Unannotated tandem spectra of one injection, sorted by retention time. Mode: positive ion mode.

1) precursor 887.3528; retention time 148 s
strong (>30%): 204.066 212.092 182.081 194.081
medium (5-30%): 166.086 357.144 325.118 205.069 152.070 138.091 172.039 200.092 301.118 319.128 333.144 712.274 190.050 213.095 183.085 343.128 508.208 323.102 341.112
weak (<5%): 358.149 371.123 136.076 339.140 326.122

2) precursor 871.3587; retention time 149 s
strong (>30%): 714.287 204.065 682.260 367.128 715.290 683.263 166.086 339.140
medium (5-30%): 488.181 520.209 357.144 355.128 325.118 552.233 353.113 627.244 138.091 335.109 474.164 368.131 136.078 205.072 303.134 319.129 399.155 506.192 301.118 659.268

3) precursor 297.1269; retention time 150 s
strong (>30%): 177.022 159.011
medium (5-30%): 252.069 148.990 178.025
weak (<5%): 130.980 253.072 179.017 160.014 117.091 133.065 251.184

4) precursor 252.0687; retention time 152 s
strong (>30%): 177.022 159.011
medium (5-30%): 148.990 130.980 178.025
weak (<5%): 88.970 179.016 105.001 160.014 172.097

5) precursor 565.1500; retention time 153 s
strong (>30%): 204.065 301.118 353.065 383.075 379.081 511.123 529.134 299.055 419.097 365.065 337.071 303.050 85.029 493.113 325.071 329.065 439.101 343.128 409.092 391.081 349.071
medium (5-30%): 512.127 166.089 421.090 295.060 475.114 307.061 397.091

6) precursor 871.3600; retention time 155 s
strong (>30%): 682.260 714.286 367.129 204.065 683.264 715.290 166.086
medium (5-30%): 488.181 339.134 355.128 520.207 627.244 357.144 353.113 335.102 325.118 552.234 368.132 138.091 474.162 506.191 303.134 354.119 650.235 136.076 659.271 628.247 684.266

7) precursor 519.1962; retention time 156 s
strong (>30%): 204.066
medium (5-30%): 172.039 205.069 166.086 357.144 339.049
weak (<5%): 313.070 204.039 138.091 190.050 85.029 136.076 127.041 358.147

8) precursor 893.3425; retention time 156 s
strong (>30%): 704.242 736.269 705.245 737.275
medium (5-30%): 893.344 303.050 678.263 672.211 660.265 690.239 679.279 676.257 706.261 646.248 339.140 661.253 664.260 673.228
weak (<5%): 704.127 861.327 738.285 172.075 689.223 389.116 377.115 662.241 361.083 541.187

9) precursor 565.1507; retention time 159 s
strong (>30%): 511.123 301.118 379.081 204.065 391.081 529.134 493.113 409.092 349.070 295.060 481.113 325.070 307.060 337.070 353.065 343.129 383.076 361.070 475.101 512.127
medium (5-30%): 530.138 439.102 427.102 421.092 463.103 419.100 494.116 397.091

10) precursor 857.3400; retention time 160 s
strong (>30%): 166.086 506.192
medium (5-30%): 538.218 138.091 341.112 507.196 373.140 353.120 325.118 204.065 539.224 167.090 287.138 148.076 311.103 343.134 668.258 273.128 313.123 700.285 488.191 315.139 478.206 285.128 136.077 465.199 663.277
weak (<5%): 110.098

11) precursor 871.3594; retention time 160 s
strong (>30%): 682.260 367.129 683.264 488.181
medium (5-30%): 204.065 166.086 355.128 339.134 520.207 353.113 714.286 335.102 325.118 368.132 627.245 506.192 489.184 354.119 138.091 650.233 474.162 341.112 136.076 460.186 521.210 684.267 715.290 357.144

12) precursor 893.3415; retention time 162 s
strong (>30%): 704.242 736.268 705.245 737.273
medium (5-30%): 893.342 678.262 660.250 672.215 679.268 706.252 676.248 628.225 673.216 690.238 738.287 661.260 361.086 646.251 389.117 376.109 645.242 677.263
weak (<5%): 350.128 542.198 367.134 172.076 345.127 862.337

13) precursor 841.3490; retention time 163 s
strong (>30%): 337.118 204.065 166.086 490.197 325.118
medium (5-30%): 652.250 338.121 315.134 297.123 522.223 299.139 138.091 464.222 684.275 357.144 293.128 369.144 647.271 311.144 491.200 205.069 653.253 309.123 326.121 626.271 190.050 281.128 523.226

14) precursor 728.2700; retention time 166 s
strong (>30%): 166.086 506.192 341.119
medium (5-30%): 353.113 138.093 325.124 507.206 204.068 538.227 278.071 357.149 172.041 110.098 150.093 85.029 209.083 335.108 539.234
weak (<5%): 413.094 488.190 373.145 273.126 700.277 335.071 354.122 385.143 656.018 190.052

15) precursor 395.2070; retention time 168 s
strong (>30%): 395.204
medium (5-30%): 323.061 339.086
weak (<5%): 325.077 123.119 127.041 324.067 85.030 367.085 339.053 202.110 81.071 109.102 109.030 340.094 349.075 311.058 84.082 95.087 189.130 145.051 143.096 299.056 111.118 81.035 197.193 191.906 129.102

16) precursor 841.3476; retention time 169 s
strong (>30%): 337.118 204.065 166.086 628.248 325.118 490.197 629.253 652.249 475.168
medium (5-30%): 205.069 464.221 326.121 297.123 299.139 338.121 357.145 315.133 285.123 138.091 653.252 647.274 522.225 303.133 491.203 190.049 474.175 476.174 304.138

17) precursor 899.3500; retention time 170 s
strong (>30%): 204.065 367.129 742.281 710.255 166.086 682.259 488.180
medium (5-30%): 339.139 355.127 325.118 357.144 743.291 711.259 335.108 520.209 205.069 353.113 368.133 683.265 172.039 138.093 354.125 489.194 136.078 506.201 627.260 190.052 297.128

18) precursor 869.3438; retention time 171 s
strong (>30%): 682.259 351.097 730.281 680.245 657.255 166.086 383.123 713.277 472.148 536.202 714.284 681.248 367.128 339.133 518.192 136.076 731.282 138.091 355.128 122.060 658.260 486.166 337.118 371.122 204.065
medium (5-30%): 492.188 150.091 366.120

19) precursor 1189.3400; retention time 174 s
strong (>30%): 413.087 431.097 395.076 449.108 299.055
medium (5-30%): 414.090 367.082 432.100 450.111 329.065 85.029 396.081 300.064 339.092 353.072 287.060 311.060 325.076 369.066 431.043 339.054
weak (<5%): 323.058 413.036 351.053 368.091 433.115 389.024 313.073

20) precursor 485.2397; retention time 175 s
strong (>30%): 485.237
medium (5-30%): 441.246 442.248
weak (<5%): 399.235 271.042 289.053 85.030 227.056 145.051 381.231 127.001 229.034 95.087 185.043 123.118 245.065 127.040 423.245 400.243

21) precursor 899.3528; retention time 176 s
strong (>30%): 204.065 744.297 710.255 367.129 712.269 182.081 166.086 339.140 711.257 355.127 325.118 488.181 742.283
medium (5-30%): 353.113 682.262 520.206 335.101 743.285 357.143 550.219 518.192 680.242 354.120 368.132 506.193 333.145 136.077 489.193

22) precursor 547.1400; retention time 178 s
strong (>30%): 367.081 391.081 325.070 409.092 481.113 511.124 353.065 493.114 379.081 337.070 313.070 349.071 163.039 295.059 127.041 368.084 307.060
medium (5-30%): 363.086 410.095 482.117 361.071 392.085 463.101 145.050 512.125 85.030 321.076 299.055

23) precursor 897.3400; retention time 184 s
strong (>30%): 361.139 204.066
medium (5-30%): 315.134 710.255 166.086 362.143 339.134 367.135 741.274 301.117 357.151 379.151 740.279 488.190 742.296 205.072 682.273 355.135 337.124 657.264 325.123 172.041 300.115 333.149 678.238 136.077 329.116
weak (<5%): 714.296

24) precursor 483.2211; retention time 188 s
strong (>30%): 483.220 439.231
medium (5-30%): 397.219 440.234 235.131 219.175 163.039
weak (<5%): 271.047 85.030 127.041 123.119 109.103 421.225 227.055 235.170 441.248 81.071 379.214 97.029 145.051 95.087 398.229 147.045 140.144 133.103 202.109 109.029 116.109

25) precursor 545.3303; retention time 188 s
strong (>30%): 545.329
weak (<5%): 481.113 391.081 511.124 409.091 493.110 379.089 163.039 349.071 361.070 295.060 307.059 337.071 325.077 207.068 463.110 475.112 127.041 427.112 363.092 339.056 529.141 407.082 85.030 421.097 373.075 353.070

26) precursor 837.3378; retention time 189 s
strong (>30%): 682.260 367.128 714.287 204.065 683.263 166.086 488.182 520.208 339.140 355.128
medium (5-30%): 715.289 138.091 611.249 650.232 325.118 335.103 136.076 489.185 552.235 339.102 506.192 643.273 368.132 357.150 285.128 353.112 460.186 399.155

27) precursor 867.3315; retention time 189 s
strong (>30%): 204.065 710.254 711.255 678.229 166.089
medium (5-30%): 325.118 357.144 655.240 136.076 679.248 138.093 680.256 713.292 351.103 516.188 641.274 502.169 122.062 285.129 714.294 313.121 333.149 550.226 343.134 369.110 456.163 627.250 609.244

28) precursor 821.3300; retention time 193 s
strong (>30%): 285.123 204.065 303.134 166.086 243.112 506.191
medium (5-30%): 138.092 627.246 286.127 538.217 325.119 371.124 287.138 611.252 474.166 357.146 341.113 458.180 136.077 343.135 304.143 353.119 172.042 165.093 423.207 297.128 628.260 127.041

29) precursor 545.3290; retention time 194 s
strong (>30%): 545.329
weak (<5%): 163.041 313.077 339.056 177.057 204.068 515.319 91.055 127.040 159.119 85.030 93.071 207.067 391.088 210.109 365.271

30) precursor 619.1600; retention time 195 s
strong (>30%): 287.055 341.065 299.055 413.086 85.030 395.076 129.057
medium (5-30%): 329.065 353.065 431.097 397.091 357.060 157.052 313.076 111.046 367.081 339.055 83.051 433.113 379.081 323.055 414.092 339.093 311.055 396.080 300.059 325.077 163.040

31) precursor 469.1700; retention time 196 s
strong (>30%): 287.037 289.053
medium (5-30%): 243.048 425.186 127.041 85.030 288.046 163.041 423.169 245.067 81.071 452.186
weak (<5%): 271.044 287.008 423.077 290.060 221.118 424.175 317.052 426.188 201.040 133.103 93.071 109.029 97.030 95.086 107.087 231.051

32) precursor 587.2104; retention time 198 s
strong (>30%): 587.210 311.055 283.060 425.087
medium (5-30%): 443.097 313.070 85.029 393.060 371.077 337.077 397.091 379.081 365.088 347.080 353.066
weak (<5%): 415.102 411.078 309.081 311.022 157.052 129.056 337.038 163.041 127.041 341.071 299.060 383.083 323.059

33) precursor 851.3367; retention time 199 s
strong (>30%): 657.255 472.150 658.258 492.175 166.086 454.139
medium (5-30%): 473.153 504.178 474.165 442.180 138.091 625.231 639.243 204.065 493.179 428.169 460.192 506.189 122.062 455.151 136.077 400.172 640.259 309.128 110.098 626.244 505.191 607.229

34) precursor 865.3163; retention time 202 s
strong (>30%): 685.250 472.150 166.086 500.145 657.253 686.254 454.140 520.183 492.175
medium (5-30%): 138.093 639.244 658.256 501.147 653.238 473.153 667.234 703.257 504.176 136.078 474.174 710.269 204.069 532.183 488.190 625.240 502.169 428.169 482.142

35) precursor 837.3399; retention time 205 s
strong (>30%): 204.066 611.250 458.171 166.086 325.119 612.253 773.300 357.151 643.277
medium (5-30%): 269.129 339.097 446.170 520.207 287.144 138.091 136.077 459.182 323.107 190.052 343.136 399.166 487.180 774.322 682.270 490.206 522.232 440.168 285.128

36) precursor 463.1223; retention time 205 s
strong (>30%): 313.070 395.076 303.050 323.055
medium (5-30%): 396.079 314.074 369.061 409.094 324.058 413.086 85.029 301.070 315.054 339.055 127.041 313.036
weak (<5%): 397.089 299.059 367.087 351.056 410.101 353.070 395.027 339.089 87.045 97.030 109.102 159.118

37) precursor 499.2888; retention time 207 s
strong (>30%): 499.287
weak (<5%): 163.041 127.040 85.030 123.118 81.071 363.096 121.102 337.243 95.087 455.230 105.071 93.071 109.029 97.030 85.066

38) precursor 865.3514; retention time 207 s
strong (>30%): 458.171 204.066 611.250 166.086 710.253 317.150 325.118 367.129 801.297 711.257 399.158 339.134 269.130
medium (5-30%): 612.256 357.152 802.312 520.219 138.093 515.176 335.109 742.299 459.183 355.136 416.168 287.143 446.180 488.190 353.120

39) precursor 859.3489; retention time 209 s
strong (>30%): 704.243 705.242 736.280 737.283 827.328
medium (5-30%): 690.242 828.329 109.030 672.233 859.352 676.254 127.040 218.081 541.187 660.264 646.242 376.107 664.266 107.878 706.257 456.029 788.041 185.218 108.051 85.030

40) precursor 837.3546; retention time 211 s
strong (>30%): 204.065 682.260
medium (5-30%): 166.086 357.145 325.118 367.129 683.264 714.286 611.249 458.171 488.181 339.134 520.208 205.069 138.091 172.042 355.128 487.172 715.289 190.051 335.102 612.251 399.156 287.144 353.114 136.077 358.150 643.276

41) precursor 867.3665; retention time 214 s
strong (>30%): 744.296 712.269 745.302 680.246 166.086 713.275 204.066 550.221
medium (5-30%): 641.257 518.195 287.144 642.279 371.168 803.328 681.263 355.132 519.204 138.093 325.122 504.179 339.138 456.161 488.186 746.313 582.252 167.092 490.204 299.142

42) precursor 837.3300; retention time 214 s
strong (>30%): 204.066
medium (5-30%): 357.145 166.086 205.072 325.118 317.151 331.081 138.092 318.158 329.071 172.042 682.272 487.182 358.154 151.041 611.262 488.185 190.052 122.062 643.283 714.299 458.178 255.117 287.144 520.216
weak (<5%): 326.124 285.124 343.136

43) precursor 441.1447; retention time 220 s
strong (>30%): 232.071 373.153 355.143 177.007 173.012 158.997 127.041 397.153 237.032 219.021 191.023 81.070 98.976 85.030 116.988
medium (5-30%): 123.118 109.030 356.153 117.093 97.030 131.003 233.078 175.149 159.118 374.162 134.998 381.066 398.162

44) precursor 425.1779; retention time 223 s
strong (>30%): 289.052 287.037
medium (5-30%): 81.071 127.041 85.030 127.002 185.044 245.064 109.030 97.030 403.015 288.045 271.046 202.110 381.192 145.051 95.087 143.096 109.103 81.035 105.019 133.103 243.051 415.496 324.223 123.118 393.804
weak (<5%): 93.071

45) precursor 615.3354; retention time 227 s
strong (>30%): 615.335 571.345
medium (5-30%): 572.346 529.333 367.290 453.088 127.040
weak (<5%): 103.040 85.030 573.363 598.341 553.342 163.063 109.029 339.053 161.117 258.877

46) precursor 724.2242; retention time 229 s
strong (>30%): 234.112 413.087 299.054 176.109
medium (5-30%): 329.065 188.107 327.049 315.049 462.118 395.076 516.128 222.112 120.081 235.116 414.090 353.066 463.120 166.089 300.064 91.056 313.040 357.059 234.090 517.143 339.092 367.085
weak (<5%): 339.054 311.060

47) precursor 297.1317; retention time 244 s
strong (>30%): 297.131 133.065
medium (5-30%): 134.069 251.130 107.087
weak (<5%): 123.118 81.071 225.112 202.109 143.096 123.082 250.939 232.932 105.071 83.050

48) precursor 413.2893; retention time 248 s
strong (>30%): 413.288
medium (5-30%): 339.054 353.068 301.145
weak (<5%): 119.086 109.103 123.118 202.110 81.071 395.083 375.774 95.087 359.359 144.893 299.057 377.725 87.045 136.145

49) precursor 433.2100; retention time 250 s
strong (>30%): 155.070 433.207
medium (5-30%): 173.081 217.111 111.044 389.181 156.074
weak (<5%): 127.077 129.056 83.051 202.110 261.136

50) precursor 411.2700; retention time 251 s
strong (>30%): 411.272
weak (<5%): 301.146 95.087 81.071 339.056 213.094 202.109 123.118 197.117 404.703 85.030 105.070 159.119 109.008 281.737 241.814 310.387 236.783 121.103 107.087 211.163 136.003 77.058 243.939 313.040

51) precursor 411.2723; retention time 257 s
strong (>30%): 411.271
weak (<5%): 365.273 202.110 123.118 81.071 95.087 87.045 121.103 397.755 97.066 301.144 237.252

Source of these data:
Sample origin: Zea mays
Mass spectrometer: Q-Exactive
This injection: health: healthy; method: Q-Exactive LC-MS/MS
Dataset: 3D-Maize I
Repository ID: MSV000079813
